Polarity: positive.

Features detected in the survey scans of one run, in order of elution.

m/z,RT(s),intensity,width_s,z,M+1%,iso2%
271.913,131,3.3e3,6,-,-,-
207.110,132,8.9e3,2,1,10,-
201.042,132,4.3e3,2,-,-,-
271.916,133,3.3e3,2,-,-,-
646.321,133,2.8e3,2,2,75,-
230.889,133,2.7e3,36,-,-,-
449.247,133,2.4e3,2,-,-,-
173.078,133,2.4e3,3,-,-,-
334.159,133,2.4e3,2,-,-,-
297.168,133,9.8e3,2,2,36,-
298.044,133,3.4e3,1,-,-,-
384.184,133,3.0e3,3,2,47,-
403.566,133,2.8e3,3,3,99,-
241.995,133,2.6e3,5,-,-,-
373.205,133,2.5e3,2,-,-,-
228.100,134,2.4e3,2,-,-,-
365.212,134,1.8e4,2,2,36,-
171.992,134,3.2e3,104,-,-,-
517.261,134,2.5e3,2,-,-,-
302.926,134,2.5e3,48,-,-,-
391.189,134,5.3e3,2,2,43,-
485.359,134,2.9e3,2,1,33,-
420.257,135,4.4e3,2,1,21,-
457.914,135,3.4e3,3,-,-,-
271.916,135,3.1e3,2,-,-,-
229.155,136,5.5e3,3,-,-,-
270.191,136,4.1e3,3,-,-,-
126.989,136,3.7e3,112,-,-,-
457.908,136,3.4e3,3,3,96,-
282.903,136,3.3e3,4,-,-,-
236.992,136,2.8e3,4,-,-,-
130.014,136,2.7e3,4,-,-,-
215.092,136,6.7e3,134,-,-,-
436.214,136,2.4e3,2,-,-,-
139.018,137,1.2e4,147,-,-,-
282.907,137,3.3e3,15,-,-,-
373.722,137,2.9e3,2,2,41,-
462.229,137,2.9e3,3,2,40,-
142.976,137,1.4e4,25,-,-,-
454.737,137,2.4e3,2,2,57,-
579.275,137,3.4e3,2,2,65,-
500.924,137,3.4e3,3,3,77,-
636.296,138,7.6e3,2,2,59,-
439.188,138,4.5e3,2,3,59,-
340.684,138,2.4e3,3,2,52,-
255.945,138,1.7e4,22,-,-,-
239.149,138,1.3e4,2,-,-,-
136.061,138,1.2e4,5,1,5,-
201.109,138,5.7e3,2,-,-,-
647.289,138,5.2e3,2,2,68,-
382.205,138,2.9e3,3,-,-,-
255.942,138,1.6e4,5,-,-,-
70.012,138,5.4e3,94,-,-,-
320.080,138,5.1e3,3,-,-,-
353.218,138,3.0e3,4,-,-,-
230.141,138,4.5e3,3,-,-,-
274.965,138,3.9e3,4,-,-,-
524.964,139,3.6e3,3,-,-,-
477.254,139,2.4e3,3,3,110,-
524.958,139,3.7e3,3,-,-,-
393.970,139,3.6e3,3,-,-,-
394.225,139,3.5e3,3,2,25,-
279.092,139,6.3e3,14,-,-,-
236.070,139,3.7e3,3,-,-,-
346.221,140,1.2e4,2,-,-,-
258.133,140,2.4e3,2,-,-,-
229.152,140,1.7e4,4,-,-,-
435.239,140,4.5e3,2,-,-,-
302.192,140,3.2e3,5,-,-,-
311.031,140,2.7e3,2,-,-,-
289.049,140,1.9e4,2,1,15,-
229.155,140,1.8e4,4,-,-,-
159.091,140,1.6e4,2,-,-,-
117.056,140,1.3e4,2,-,-,-
115.053,140,1.2e4,2,-,-,-
227.078,140,1.1e4,2,-,-,-
130.064,140,1.0e4,2,1,11,-
498.066,140,8.5e3,3,-,-,-
373.001,140,8.3e3,2,-,-,-
306.038,140,7.7e3,2,-,-,-
142.065,140,7.6e3,2,-,-,-
188.318,140,7.5e3,1,-,-,-
243.044,140,6.6e3,2,-,-,-
497.864,140,6.5e3,3,-,-,-
302.080,140,5.7e3,2,-,-,-
145.084,140,5.5e3,2,-,-,-
160.075,140,4.1e3,2,-,-,-
631.560,140,3.1e3,2,2,99,-
341.012,140,3.1e3,2,-,-,-
391.010,140,2.9e3,3,-,-,-
193.521,140,2.5e3,2,-,-,-
622.328,141,1.9e4,2,1,6,-
622.075,141,1.5e4,2,2,83,-
622.826,141,6.8e3,3,-,-,-
498.265,141,6.7e3,3,-,-,-
284.071,141,5.2e3,2,-,-,-
631.816,141,4.9e3,3,-,-,-
590.653,141,4.6e3,2,3,61,-
442.992,141,4.3e3,3,2,49,-
443.246,141,3.8e3,2,-,-,-
178.133,141,3.7e3,3,-,-,-
829.097,141,3.1e3,2,3,120,-
505.650,141,2.9e3,2,-,-,-
498.463,141,2.6e3,3,-,-,-
416.248,141,7.2e3,2,2,49,-
623.072,141,2.5e3,3,-,-,-
590.316,141,1.0e4,3,-,-,-
708.354,141,3.5e3,2,-,-,-
472.450,141,2.6e3,2,-,-,-
590.061,142,5.0e3,3,-,-,-
640.085,142,4.2e3,3,-,-,-
639.835,142,3.2e3,3,2,106,-
708.106,142,2.9e3,2,2,111,-
567.091,142,2.5e3,3,-,-,-
566.892,142,3.0e3,3,-,-,-
566.688,142,2.4e3,2,-,-,-
386.628,142,1.6e4,2,2,37,-
543.314,142,8.9e3,2,1,29,-
405.602,142,3.5e3,2,-,-,-
378.641,142,2.8e3,3,-,-,-
291.133,142,2.7e3,2,-,-,-
441.331,143,1.1e4,2,1,27,-
279.045,143,8.4e3,2,-,-,-
274.965,143,4.3e3,3,-,-,-
236.992,143,2.7e3,3,-,-,-
258.130,143,2.6e3,4,-,-,-
257.979,143,8.9e3,3,-,-,-
221.169,143,7.3e3,2,2,27,-
475.505,143,7.1e3,2,-,-,-
475.253,143,6.9e3,2,2,53,-
633.335,143,6.2e3,3,3,99,-
114.091,143,5.1e3,2,-,-,-
493.772,143,2.7e3,2,-,-,-
658.838,143,2.6e3,6,2,77,-
484.740,143,2.5e3,3,2,47,-
271.913,143,3.2e3,3,-,-,-
494.016,143,2.6e3,3,-,-,-
718.040,143,2.5e3,2,3,99,-
682.039,143,3.5e3,2,3,101,-
459.244,144,4.7e3,2,2,52,-
236.070,144,3.4e3,10,-,-,-
509.606,144,3.0e3,2,3,72,-
456.236,144,4.5e3,3,-,-,-
692.043,144,4.1e3,2,3,111,-
873.510,144,3.0e3,2,-,-,-
448.255,144,6.0e3,3,-,-,-
590.303,144,4.8e3,3,-,-,-
448.748,144,4.4e3,2,-,-,-
346.219,144,3.1e3,3,-,-,-
590.053,145,3.0e3,3,2,69,-
561.285,145,2.8e3,3,2,57,-
261.143,145,1.7e4,2,-,-,-
329.692,145,2.9e3,2,-,-,-
442.557,145,1.3e4,2,3,72,-
339.163,145,9.6e3,2,-,-,-
169.045,145,6.3e3,93,-,-,-
281.055,145,3.3e3,3,-,-,-
601.316,145,3.1e3,3,1,38,-
255.942,146,1.7e4,3,-,-,-
547.622,146,5.2e3,2,-,-,-
718.307,146,5.2e3,2,1,38,-
378.630,146,4.1e3,3,-,-,-
118.122,146,5.8e3,38,-,-,-
283.175,146,1.2e4,2,-,-,-
667.080,146,3.6e3,2,2,47,-
667.338,146,2.8e3,2,-,-,-
300.200,146,2.4e3,2,-,-,-
527.786,147,7.9e3,2,2,51,-
686.316,147,7.9e3,2,-,-,-
533.865,147,4.5e3,2,-,-,-
362.634,147,4.4e3,3,2,40,-
466.774,147,3.3e3,2,-,-,-
533.666,147,2.9e3,2,-,-,-
364.844,147,2.8e3,1,3,53,-
666.826,147,2.4e3,2,-,-,-
155.154,147,1.7e4,2,1,9,-
429.234,147,3.7e3,3,-,-,-
271.913,147,2.9e3,4,-,-,-
241.995,147,2.5e3,13,-,-,-
566.351,147,3.0e3,3,-,-,-
517.302,147,2.9e3,2,-,-,-
282.903,148,3.0e3,4,-,-,-
622.314,148,2.9e3,3,2,85,-
422.752,148,2.4e3,3,2,46,-
255.945,148,1.7e4,4,-,-,-
201.110,148,2.9e3,2,-,-,-
230.889,148,2.5e3,11,-,-,-
547.951,148,6.4e3,3,3,95,-
258.130,148,2.8e3,5,-,-,-
413.905,148,2.4e3,2,3,82,-
470.721,149,2.5e3,3,-,-,-
301.119,149,9.9e3,4,1,17,7
458.585,149,3.3e3,2,-,-,-
176.554,149,3.2e3,170,-,-,-
145.001,149,3.0e3,5,-,-,-
258.133,149,2.8e3,4,-,-,-
274.965,149,4.2e3,9,-,-,-
361.125,149,2.7e3,2,-,-,-
384.770,149,1.0e4,2,2,45,-
683.297,149,2.9e3,2,1,34,-
